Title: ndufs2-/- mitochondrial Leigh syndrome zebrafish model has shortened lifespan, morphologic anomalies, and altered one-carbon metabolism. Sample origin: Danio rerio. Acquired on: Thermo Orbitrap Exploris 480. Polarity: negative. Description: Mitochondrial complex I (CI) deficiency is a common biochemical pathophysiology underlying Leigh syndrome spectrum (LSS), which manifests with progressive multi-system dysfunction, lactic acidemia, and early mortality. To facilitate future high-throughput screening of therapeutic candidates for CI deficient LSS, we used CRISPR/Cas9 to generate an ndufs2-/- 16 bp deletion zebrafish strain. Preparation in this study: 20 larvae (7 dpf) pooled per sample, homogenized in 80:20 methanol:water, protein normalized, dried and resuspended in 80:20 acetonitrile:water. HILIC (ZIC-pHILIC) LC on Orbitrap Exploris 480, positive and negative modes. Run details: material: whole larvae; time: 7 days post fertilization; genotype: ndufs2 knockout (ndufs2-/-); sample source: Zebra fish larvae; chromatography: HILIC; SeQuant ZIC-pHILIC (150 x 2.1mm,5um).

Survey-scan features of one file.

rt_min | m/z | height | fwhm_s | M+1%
10.47 | 191.020 | 6.4e6 | 9 | -
10.52 | 244.953 | 3.0e6 | 7 | 4
10.52 | 264.943 | 2.5e6 | 10 | -
10.54 | 281.973 | 2.3e6 | 14 | 6
10.57 | 482.962 | 2.1e7 | 11 | 9
10.57 | 564.953 | 6.9e6 | 11 | 14
10.57 | 251.962 | 3.3e6 | 10 | 4
10.61 | 192.023 | 1.0e7 | 6 | -
10.61 | 284.268 | 2.5e6 | 24 | 11
10.64 | 111.009 | 7.0e6 | 7 | -
10.66 | 89.025 | 3.7e6 | 11 | -
10.66 | 128.010 | 2.7e6 | 30 | -
10.69 | 191.020 | 2.1e8 | 7 | 7
10.69 | 201.026 | 2.8e6 | 23 | 7
10.71 | 111.009 | 7.5e6 | 13 | 5
10.71 | 294.994 | 4.7e6 | 16 | 6
10.71 | 281.481 | 3.5e6 | 13 | 5
10.71 | 273.011 | 2.3e6 | 13 | 10
10.73 | 173.010 | 1.4e7 | 6 | -
10.73 | 481.978 | 8.2e6 | 13 | 10
10.73 | 563.969 | 2.4e6 | 11 | 16
10.76 | 129.020 | 6.4e6 | 6 | 5
10.76 | 744.086 | 2.8e6 | 14 | 23
10.78 | 191.020 | 1.6e8 | 21 | -
10.80 | 173.010 | 2.2e7 | 7 | 6
10.83 | 203.057 | 3.6e6 | 7 | -
10.92 | 338.989 | 3.3e6 | 14 | 7
10.95 | 89.025 | 3.5e6 | 9 | -
10.95 | 128.010 | 2.5e6 | 24 | -
10.97 | 175.025 | 4.5e6 | 9 | 7
10.97 | 203.057 | 4.0e6 | 9 | -
11.02 | 165.020 | 3.1e6 | 13 | -
11.19 | 283.265 | 1.1e7 | 27 | 19
11.19 | 192.023 | 5.1e6 | 10 | 3
11.19 | 203.057 | 4.2e6 | 72 | -
11.19 | 173.010 | 2.7e6 | 12 | -
11.19 | 301.484 | 2.7e6 | 9 | 5
11.21 | 521.984 | 1.6e7 | 14 | 11
11.21 | 603.975 | 4.7e6 | 14 | 15
11.21 | 271.473 | 3.6e6 | 14 | 4
11.21 | 543.954 | 3.1e6 | 14 | 9
11.28 | 194.906 | 6.6e6 | 11 | -
11.31 | 165.020 | 3.0e6 | 14 | -
11.31 | 128.010 | 2.6e6 | 9 | -
11.33 | 89.025 | 3.4e6 | 7 | -
11.38 | 191.020 | 3.7e7 | 13 | -
11.38 | 194.906 | 8.2e6 | 17 | -
11.40 | 579.028 | 6.2e6 | 9 | 16
11.40 | 89.025 | 3.2e6 | 43 | -
11.52 | 128.010 | 2.4e6 | 14 | -
11.69 | 194.906 | 1.5e7 | 20 | -
11.81 | 116.929 | 3.8e6 | 19 | -
11.86 | 194.906 | 2.2e7 | 4 | 0
11.86 | 191.020 | 5.1e6 | 23 | -
11.88 | 283.265 | 1.0e7 | 33 | -
11.88 | 165.020 | 3.6e6 | 40 | -
11.88 | 128.010 | 3.0e6 | 30 | -
11.91 | 272.884 | 7.2e6 | 26 | -
11.91 | 195.906 | 4.3e6 | 26 | -
11.91 | 134.895 | 2.3e6 | 20 | -
12.03 | 194.906 | 2.7e7 | 13 | -
12.03 | 116.929 | 6.6e6 | 16 | -
12.10 | 194.906 | 2.3e7 | 11 | -
12.10 | 89.025 | 2.8e6 | 11 | -
12.17 | 283.265 | 9.7e6 | 11 | -
12.29 | 240.052 | 4.9e6 | 4 | -
12.29 | 203.057 | 3.9e6 | 20 | -
12.29 | 165.020 | 3.8e6 | 6 | -
12.29 | 89.025 | 3.1e6 | 6 | -
12.31 | 191.020 | 2.9e7 | 17 | -
12.34 | 284.042 | 3.1e6 | 6 | -
12.34 | 196.062 | 2.3e6 | 6 | -
12.36 | 320.063 | 1.9e8 | 7 | 12
12.36 | 302.052 | 8.5e7 | 7 | 14
12.36 | 240.052 | 2.8e7 | 6 | -
12.36 | 419.988 | 1.2e7 | 10 | 9
12.39 | 641.133 | 3.0e6 | 10 | 25
12.41 | 255.234 | 1.4e7 | 313 | 18
12.41 | 283.265 | 1.3e7 | 87 | 1
12.41 | 663.115 | 7.0e6 | 13 | 24
12.41 | 342.045 | 6.8e6 | 22 | 12
12.41 | 216.052 | 3.0e6 | 16 | -
12.41 | 679.089 | 2.4e6 | 14 | 28
12.43 | 320.063 | 1.9e8 | 10 | 13
12.43 | 302.052 | 9.4e7 | 10 | 12
12.43 | 240.052 | 3.0e7 | 10 | 11
12.43 | 284.042 | 5.2e6 | 10 | 13
12.43 | 358.019 | 2.4e6 | 22 | 14
12.46 | 145.099 | 7.9e6 | 6 | -
12.46 | 89.025 | 3.6e6 | 13 | -
12.53 | 145.099 | 1.7e7 | 7 | -
12.55 | 191.020 | 2.9e7 | 11 | 7
12.55 | 165.020 | 4.5e6 | 16 | 10
12.55 | 128.036 | 2.4e6 | 72 | -
12.55 | 112.052 | 2.3e6 | 32 | -
12.62 | 194.906 | 5.0e6 | 9 | -
12.67 | 145.099 | 1.7e7 | 14 | 8
12.82 | 191.020 | 6.1e6 | 17 | -
12.82 | 194.906 | 5.9e6 | 34 | -
12.89 | 128.010 | 2.8e6 | 43 | -
12.93 | 173.105 | 3.2e6 | 7 | -
12.96 | 172.958 | 2.4e6 | 43 | -
13.05 | 173.105 | 4.3e6 | 14 | 7
13.08 | 128.010 | 2.5e6 | 6 | -
13.25 | 128.010 | 2.7e6 | 11 | -
13.27 | 165.020 | 2.6e6 | 26 | -
13.41 | 89.025 | 2.9e6 | 10 | -
13.44 | 128.010 | 2.6e6 | 20 | -
13.46 | 179.015 | 2.5e6 | 62 | -
13.56 | 194.906 | 3.6e6 | 6 | -
13.63 | 194.906 | 3.5e6 | 30 | -
13.63 | 165.020 | 2.5e6 | 7 | -
13.79 | 165.020 | 2.7e6 | 9 | -
13.82 | 203.057 | 2.4e6 | 14 | -
13.84 | 283.265 | 9.3e6 | 14 | -
13.84 | 179.015 | 2.7e6 | 12 | 6
13.84 | 89.025 | 2.6e6 | 14 | -
13.87 | 128.010 | 2.5e6 | 13 | 5
14.06 | 283.265 | 1.0e7 | 13 | 18
14.13 | 179.015 | 2.8e6 | 19 | -
14.13 | 128.011 | 2.4e6 | 11 | -
14.18 | 89.025 | 2.6e6 | 20 | -
14.18 | 128.011 | 2.3e6 | 10 | -
14.20 | 203.057 | 2.4e6 | 10 | -
14.32 | 255.234 | 1.0e7 | 20 | 18
14.32 | 283.265 | 9.1e6 | 16 | -
14.44 | 179.015 | 3.0e6 | 7 | -
14.47 | 255.234 | 9.6e6 | 6 | 17
14.47 | 89.025 | 2.3e6 | 6 | -
